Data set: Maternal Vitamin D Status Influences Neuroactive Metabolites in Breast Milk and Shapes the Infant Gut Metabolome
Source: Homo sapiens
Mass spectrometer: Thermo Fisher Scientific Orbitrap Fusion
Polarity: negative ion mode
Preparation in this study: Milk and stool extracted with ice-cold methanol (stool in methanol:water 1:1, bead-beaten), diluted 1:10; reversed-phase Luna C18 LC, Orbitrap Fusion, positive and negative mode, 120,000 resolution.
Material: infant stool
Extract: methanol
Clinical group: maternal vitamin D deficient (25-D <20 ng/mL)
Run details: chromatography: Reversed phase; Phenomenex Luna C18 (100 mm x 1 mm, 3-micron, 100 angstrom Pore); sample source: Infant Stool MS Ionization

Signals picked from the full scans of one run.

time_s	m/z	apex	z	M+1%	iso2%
123	221.0304	1.9e4	-	-	-
123	326.1090	1.1e5	1	12	-
123	412.0308	8.6e4	-	-	-
123	101.0243	8.4e4	-	-	-
123	304.0707	5.1e4	-	-	-
123	344.1558	4.3e4	1	16	-
123	442.1678	4.0e4	1	16	-
123	328.1247	3.6e4	-	-	-
123	436.1936	3.5e4	1	18	-
123	344.1017	2.8e4	-	-	-
123	395.0518	2.5e4	-	-	-
123	362.0415	2.5e4	-	-	-
123	126.0031	2.1e4	-	-	-
123	300.1299	1.8e4	-	-	-
124	143.0350	1.1e5	-	-	-
124	113.0243	1.0e5	1	5	-
124	379.0205	6.2e4	-	-	-
124	269.0515	5.6e4	-	-	-
124	225.0551	2.6e4	-	-	-
124	182.0751	3.4e4	1	22	-
124	133.0335	1.8e4	-	-	-
125	227.0772	8.9e4	1	7	-
125	278.9809	2.4e4	-	-	-
126	173.0568	3.0e4	-	-	-
126	225.0684	2.4e4	-	-	-
126	146.0494	2.2e4	-	-	-
126	545.2202	4.0e4	1	23	-
126	359.1192	2.0e4	-	-	-
127	341.1085	2.3e4	-	-	-
127	507.1503	2.0e4	1	22	-
127	488.1622	1.7e4	-	-	-
127	131.0349	5.5e4	-	-	-
127	151.0612	4.9e4	-	-	-
128	197.0667	3.5e4	-	-	-
128	245.0779	2.7e4	-	-	-
129	180.0595	1.1e5	-	-	-
129	387.1142	1.0e5	-	-	-
129	325.1250	9.8e4	1	12	-
129	483.1945	3.8e4	-	-	-
129	477.2203	2.5e4	-	-	-
